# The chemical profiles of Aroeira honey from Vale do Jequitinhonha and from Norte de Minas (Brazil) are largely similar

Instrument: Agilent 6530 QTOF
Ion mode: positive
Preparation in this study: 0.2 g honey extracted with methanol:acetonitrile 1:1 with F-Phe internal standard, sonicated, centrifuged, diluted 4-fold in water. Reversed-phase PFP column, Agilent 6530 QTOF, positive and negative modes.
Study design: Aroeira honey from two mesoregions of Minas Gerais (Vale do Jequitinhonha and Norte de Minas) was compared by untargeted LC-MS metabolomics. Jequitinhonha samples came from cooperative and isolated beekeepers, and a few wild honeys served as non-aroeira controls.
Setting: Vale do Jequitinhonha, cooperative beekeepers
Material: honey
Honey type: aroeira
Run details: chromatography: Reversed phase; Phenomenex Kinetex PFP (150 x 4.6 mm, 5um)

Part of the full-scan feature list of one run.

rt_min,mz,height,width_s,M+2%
8.55,214.086,1.7e3,4,-
8.55,315.160,1.3e3,6,-
8.56,445.797,1.9e3,30,-
8.56,245.098,1.2e3,6,-
8.57,100.957,2.2e3,30,-
8.57,161.107,1.7e3,3,-
8.57,346.147,1.2e3,2,-
8.57,134.893,1.2e3,26,-
8.57,136.113,1.1e3,11,-
8.57,186.147,1.0e3,5,-
8.59,243.045,3.6e3,5,-
8.59,131.070,2.7e3,3,-
8.59,103.055,1.5e3,7,-
8.59,447.136,1.1e3,3,-
8.59,323.200,1.1e3,6,-
8.60,115.055,3.6e3,4,-
8.60,227.079,2.3e3,6,-
8.60,429.168,2.2e3,5,-
8.60,465.191,1.4e3,3,-
8.60,297.032,1.2e3,13,-
8.60,116.057,1.1e3,3,-
8.60,357.117,1.1e3,9,-
8.60,368.152,1.1e3,4,-
8.61,249.061,4.2e3,5,-
8.61,289.119,2.1e3,6,-
8.61,216.121,1.0e3,3,-
8.62,275.049,2.3e3,13,-
8.62,241.092,1.4e3,6,-
8.62,126.967,1.3e3,15,-
8.62,465.185,1.1e3,6,-
8.63,533.219,1.1e3,5,-
8.63,228.104,1.1e3,5,-
8.63,247.107,1.0e3,6,-
8.63,334.108,1.9e3,25,-
8.63,149.060,1.7e3,6,-
8.63,244.097,1.4e3,5,-
8.64,353.120,1.2e3,5,-
8.64,349.098,1.2e3,9,-
8.65,365.132,2.5e3,9,-
8.65,429.211,2.0e3,5,-
8.65,432.186,1.2e3,5,-
8.66,384.156,4.2e3,4,-
8.66,324.136,3.9e3,4,-
8.66,347.125,2.8e3,25,-
8.66,186.150,1.4e3,17,-
8.66,123.116,1.1e3,14,-
8.66,126.947,9.8e2,3,-
8.67,265.025,1.8e3,22,-
8.67,243.942,1.1e3,8,-
8.67,111.089,1.1e3,3,-
8.67,225.113,1.0e3,4,-
8.68,329.114,1.2e3,10,-
8.68,303.148,1.2e3,5,-
8.68,371.314,1.1e3,9,-
8.68,151.112,9.9e2,5,-
8.68,162.055,4.1e3,5,-
8.68,293.149,2.1e3,4,-
8.68,315.158,1.4e3,4,-
8.68,128.144,9.9e2,10,-
8.69,256.107,1.6e3,3,-
8.69,347.080,1.3e3,6,-
8.69,194.118,1.0e3,12,-
8.70,315.153,1.5e3,4,-
8.72,170.996,1.5e3,11,-
8.72,441.802,1.1e3,25,-
8.73,347.088,1.1e3,3,-
8.73,109.066,1.1e3,4,-
8.73,158.060,2.2e3,3,-
8.74,211.087,1.7e3,4,-
8.74,144.101,1.1e3,10,-
8.75,271.108,1.5e3,5,-
8.75,179.068,1.3e3,6,-
8.76,241.944,2.5e3,227,-
8.76,319.131,1.5e3,10,-
8.76,216.979,1.0e3,9,-
8.76,124.962,1.0e3,8,-
8.77,345.043,1.2e3,6,-
8.77,111.044,1.2e3,11,-
8.78,499.142,3.8e3,4,-
8.78,305.157,2.0e3,5,-
8.78,381.200,1.4e3,4,-
8.78,376.104,1.1e3,7,-
8.78,382.148,1.1e3,29,-
8.79,107.073,3.1e3,43,-
8.79,376.100,1.4e3,6,-
8.79,138.964,1.2e3,4,-
8.79,149.060,2.7e3,7,-
8.79,297.241,2.2e3,20,-
8.79,263.140,1.7e3,7,-
8.79,279.159,1.7e3,21,-
8.79,261.129,1.4e3,16,-
8.79,186.150,1.4e3,9,-
8.80,161.060,1.9e3,22,-
8.80,353.304,1.5e3,12,-
8.81,155.154,3.1e3,13,-
8.81,151.112,1.5e3,5,-
8.81,126.966,1.3e3,2,-
8.81,349.103,1.0e3,13,-
8.82,123.116,1.7e3,6,-
8.82,116.931,1.7e3,26,-
8.82,169.123,1.6e3,5,-
8.82,273.183,1.4e3,15,-
8.82,211.149,1.3e3,5,-
8.83,243.095,2.3e3,5,-
8.83,365.133,1.6e3,5,-
8.83,376.198,1.3e3,3,-
8.83,105.070,1.1e3,7,-
8.84,209.116,2.3e3,6,-
8.84,243.090,1.4e3,5,-
8.84,387.146,1.3e3,3,-
8.84,429.171,1.3e3,8,-
8.84,345.046,1.1e3,7,-
8.84,273.120,1.0e3,5,-
8.84,315.155,2.1e3,10,-
8.84,359.132,1.7e3,14,-
8.84,123.099,1.4e3,32,-
8.85,300.980,2.8e3,6,-
8.85,329.173,2.4e3,19,-
8.85,411.164,1.4e3,4,-
8.85,256.951,1.1e3,4,-
8.86,205.028,2.8e3,5,-
8.86,567.120,2.4e3,3,-
8.86,425.053,2.2e3,4,-
8.86,943.991,2.0e3,7,-
8.86,234.033,1.9e3,5,-
8.86,207.032,1.6e3,10,-
8.86,193.016,1.4e3,5,-
8.86,147.984,1.2e3,6,-
8.86,210.986,1.2e3,4,-
8.86,387.152,1.2e3,5,-
8.86,394.299,1.1e3,14,-
8.86,431.182,1.1e3,5,-
8.86,160.991,1.1e3,10,-
8.86,325.269,1.0e3,7,-
8.86,681.227,1.0e3,3,-
8.86,259.114,9.8e2,6,-
8.87,357.117,3.2e3,4,-
8.87,236.985,3.0e3,5,-
8.87,403.071,2.8e3,4,-
8.87,264.979,2.7e3,5,-
8.87,208.990,2.6e3,6,-
8.87,118.981,2.5e3,5,-
8.87,156.033,2.4e3,4,-
8.87,607.111,1.7e3,4,-
8.87,431.069,1.7e3,3,-
8.87,313.178,1.4e3,9,-
8.87,307.153,1.4e3,2,-
8.87,629.093,1.3e3,3,-
8.87,105.041,1.3e3,4,-
8.87,210.961,1.3e3,4,-
8.87,583.131,1.1e3,3,-
8.87,148.039,1.1e3,5,-
8.87,119.050,1.0e3,11,-
8.88,170.031,3.8e3,4,-
8.88,159.042,3.3e3,5,-
8.88,254.951,2.7e3,5,-
8.88,381.143,2.4e3,5,-
8.88,253.030,2.2e3,6,-
8.88,401.032,2.0e3,4,-
8.88,105.035,1.8e3,18,-
8.88,321.095,1.6e3,5,-
8.88,235.028,1.6e3,6,-
8.88,441.298,1.6e3,7,-
8.88,225.110,1.3e3,14,-
8.88,263.024,1.3e3,5,-
8.89,238.979,2.1e3,6,-
8.89,455.150,1.4e3,6,-
8.89,365.104,1.4e3,7,-
8.89,535.237,1.1e3,4,-
8.89,250.087,1.0e3,6,-
8.90,135.044,3.0e3,8,-
8.90,225.036,2.0e3,5,-
8.90,223.002,1.5e3,8,-
8.90,362.198,1.3e3,4,-
8.90,287.111,1.6e3,12,-
8.90,355.130,1.4e3,3,-
8.90,327.134,1.3e3,5,-
8.90,175.122,1.0e3,4,-
8.91,513.158,1.2e3,3,-
8.91,261.043,1.0e3,7,-
8.91,116.071,9.9e2,10,-
8.92,267.121,1.8e3,5,-
8.92,261.128,1.4e3,4,-
8.92,107.050,1.0e3,11,-
8.93,130.066,2.1e3,5,-
8.94,299.103,1.4e3,3,-
8.95,293.100,3.7e3,4,-
8.95,345.152,1.0e3,3,-
8.95,327.203,2.9e3,5,-
8.95,344.233,1.5e3,4,-
8.96,105.045,1.8e3,8,-
8.96,344.228,1.2e3,4,-
8.96,126.949,9.8e2,6,-
8.98,104.050,2.8e3,5,-
8.98,129.055,1.1e3,7,-
8.99,168.041,1.5e3,3,-
8.99,265.021,1.4e3,3,-
8.99,136.117,1.4e3,5,-
8.99,450.242,1.2e3,5,-
9.00,153.129,3.5e3,6,-
9.00,257.125,2.2e3,4,-
9.00,451.212,1.8e3,3,-
9.00,209.087,1.7e3,5,-
9.00,303.107,1.5e3,5,-
9.00,325.076,1.4e3,5,-
9.00,223.063,1.2e3,20,-
9.00,461.243,1.2e3,3,-
9.00,101.039,1.0e3,3,-
9.00,243.023,1.0e3,3,-
9.00,255.091,1.6e3,4,-
9.00,247.098,1.2e3,4,-
9.00,435.236,1.1e3,2,-
9.00,140.960,1.1e3,5,-
9.00,111.080,1.0e3,8,-
9.00,143.000,1.0e3,6,-
9.01,121.064,3.4e3,4,-
9.01,263.075,1.5e3,5,-
9.01,119.083,1.1e3,6,-
9.02,261.113,2.9e3,5,-
9.02,123.100,2.1e3,8,-
9.02,195.158,1.8e3,3,-
9.02,221.118,1.5e3,5,-
9.03,135.080,1.3e3,4,-
9.05,333.148,2.4e3,6,-
9.05,245.136,2.3e3,12,-
9.06,363.163,2.9e3,5,-
9.06,263.138,1.3e3,4,-
9.06,274.109,1.1e3,11,-
9.06,315.156,1.1e3,4,-
9.06,120.954,1.0e3,14,-
9.06,274.105,1.7e3,7,-
9.07,299.106,2.8e3,4,-
9.07,110.072,1.7e3,6,-
9.08,275.147,2.4e3,6,-
9.08,279.086,1.3e3,3,-
9.08,329.115,1.1e3,6,-
9.09,284.102,1.7e3,4,-
9.09,347.083,1.4e3,7,-
9.09,123.081,1.0e3,8,-
9.09,138.966,9.8e2,9,-
9.10,267.120,2.5e3,5,-
9.10,195.094,1.4e3,5,-
9.10,144.102,1.0e3,5,-
9.10,115.930,1.0e3,5,-
9.11,344.134,2.2e3,5,-
9.11,170.996,1.2e3,12,-
9.11,199.026,1.1e3,4,-
9.11,256.059,1.0e3,5,-
9.11,382.151,1.0e3,9,-
9.11,152.904,1.0e3,13,-
9.11,144.079,1.0e3,5,-
9.11,372.159,1.0e3,3,-
9.11,305.155,1.7e3,14,-
9.11,149.096,1.6e3,5,-
9.11,167.107,1.6e3,7,-
9.11,249.108,1.3e3,4,-
9.11,109.029,1.2e3,29,-
9.11,188.072,1.1e3,8,-
9.12,359.132,4.1e3,5,-
9.12,366.118,2.8e3,4,-
9.12,357.116,2.3e3,7,-
9.12,120.082,2.2e3,11,-
9.12,259.115,1.2e3,5,-
9.12,152.981,1.2e3,17,-
9.12,343.134,1.0e3,6,-
9.13,136.112,1.2e3,4,-
9.13,201.124,1.2e3,9,-
9.13,167.034,1.2e3,5,-
9.13,351.098,1.2e3,6,-
9.14,455.155,2.4e3,4,-
9.14,223.097,1.8e3,6,-
9.14,411.160,1.0e3,7,-
9.15,121.030,4.0e3,9,-
9.15,309.125,3.2e3,4,-
9.15,393.299,2.5e3,10,-
9.15,345.151,1.7e3,6,-
9.15,261.131,1.4e3,3,-
9.15,441.804,1.3e3,8,-
9.16,107.050,1.8e3,6,-
9.16,377.143,1.7e3,4,-
9.16,133.101,1.2e3,13,-
9.16,441.297,1.2e3,17,-
9.16,126.966,1.1e3,5,-
9.17,176.986,2.9e3,4,-
9.17,349.149,1.4e3,5,-
9.17,194.156,1.2e3,5,-
9.17,123.117,1.2e3,13,-
9.17,565.285,9.8e2,5,-
9.17,259.122,3.2e3,4,-
9.17,381.118,2.9e3,5,-
9.17,449.196,2.4e3,4,-
9.17,553.268,2.2e3,3,-
9.17,379.150,1.9e3,8,-
9.17,365.125,1.9e3,4,-
9.17,321.096,1.5e3,4,-
9.18,271.066,3.3e3,4,-
9.18,261.036,2.9e3,6,-
9.18,143.002,2.6e3,4,-
9.18,289.094,2.0e3,5,-
9.18,431.208,1.9e3,4,-
9.18,371.180,1.7e3,5,-
9.18,223.064,1.7e3,5,-
9.18,497.237,1.4e3,3,-
9.18,240.116,1.3e3,4,-
9.18,231.081,1.3e3,8,-
9.18,333.147,1.2e3,5,-
9.18,250.089,1.0e3,6,-
9.18,108.997,9.9e2,6,-
9.19,323.029,4.2e3,3,-
9.19,199.117,4.0e3,3,-
9.19,387.169,3.9e3,5,-
9.19,415.237,3.9e3,3,-
9.19,509.173,3.8e3,3,61
9.19,109.101,3.6e3,5,-
9.19,172.102,3.3e3,4,-
9.19,563.112,3.2e3,3,-
9.19,253.053,2.8e3,4,-
9.19,111.082,2.8e3,4,-
9.19,243.024,2.7e3,5,-
9.19,191.074,2.5e3,4,-
9.19,541.226,2.5e3,4,-
9.19,561.114,2.4e3,3,-
9.19,281.045,2.4e3,4,-
9.19,245.063,2.3e3,3,-
9.19,581.263,2.3e3,3,-
9.19,393.123,2.2e3,4,-
9.19,541.110,2.0e3,3,-
9.19,597.293,1.9e3,4,-
9.19,439.231,1.7e3,4,-
9.19,543.108,1.5e3,3,-
9.19,309.093,1.5e3,4,-
9.19,533.263,1.3e3,4,-
9.19,399.259,1.3e3,6,-
9.19,409.152,1.2e3,5,-
9.19,571.141,1.2e3,3,-
9.19,401.249,1.2e3,3,-
9.19,285.054,1.2e3,5,-
9.19,323.112,1.2e3,5,-
9.19,443.139,1.0e3,5,-
9.20,279.048,4.3e3,3,-
9.20,239.114,3.6e3,5,-
9.20,208.122,3.6e3,4,-
9.20,478.233,3.5e3,4,-
9.20,227.097,2.7e3,4,-
9.20,383.298,2.6e3,5,-
9.20,105.070,2.4e3,5,-
9.20,221.103,1.9e3,5,-
9.20,527.227,1.6e3,3,-
9.20,447.268,1.5e3,4,-
9.20,277.096,1.4e3,5,-
9.20,142.948,1.4e3,3,-
9.20,241.108,1.4e3,5,-
9.20,465.237,1.3e3,3,-
9.20,111.012,1.3e3,5,-
9.20,551.254,1.2e3,3,-
9.20,124.991,1.2e3,9,-
9.20,469.132,1.1e3,10,-
9.20,349.095,1.0e3,5,-
9.20,245.022,1.0e3,4,-
9.20,243.945,9.8e2,5,-
9.21,446.267,2.4e3,5,-
9.21,225.056,1.8e3,4,-
9.21,237.081,1.6e3,4,-
9.21,303.104,1.1e3,5,-
9.22,318.109,1.4e3,3,-
9.22,211.082,1.3e3,4,-
9.23,228.102,1.1e3,7,-
9.24,345.150,1.7e3,17,-
9.25,362.197,3.2e3,4,-
9.25,371.170,1.3e3,4,-
9.26,381.145,2.9e3,20,-
9.26,329.172,2.6e3,12,-
9.26,257.101,1.7e3,3,-
9.26,158.097,1.2e3,8,-
9.26,363.113,1.0e3,14,-
9.27,579.293,1.2e3,4,-
9.27,167.108,1.1e3,5,-
9.27,233.134,1.1e3,6,-
9.28,411.162,3.4e3,6,-
9.28,571.237,1.7e3,4,-
9.28,267.113,1.3e3,4,-
9.28,245.076,1.3e3,6,-
9.28,204.980,1.1e3,8,-
9.28,483.146,1.0e3,4,-
9.28,144.065,3.9e3,3,-
9.28,110.070,1.6e3,13,-
9.28,333.152,1.4e3,4,-
9.28,193.142,1.2e3,5,-
9.28,513.158,1.1e3,6,-
9.28,123.081,1.0e3,4,-
9.29,271.086,2.6e3,5,-
9.29,319.173,2.1e3,6,-
9.29,152.903,1.4e3,8,-
9.29,201.122,1.1e3,10,-
9.30,289.161,2.9e3,6,-
9.30,336.108,1.5e3,6,-
9.30,265.021,1.3e3,4,-
9.30,255.108,1.2e3,4,-
9.30,507.265,1.1e3,3,-
9.30,152.981,1.0e3,14,-
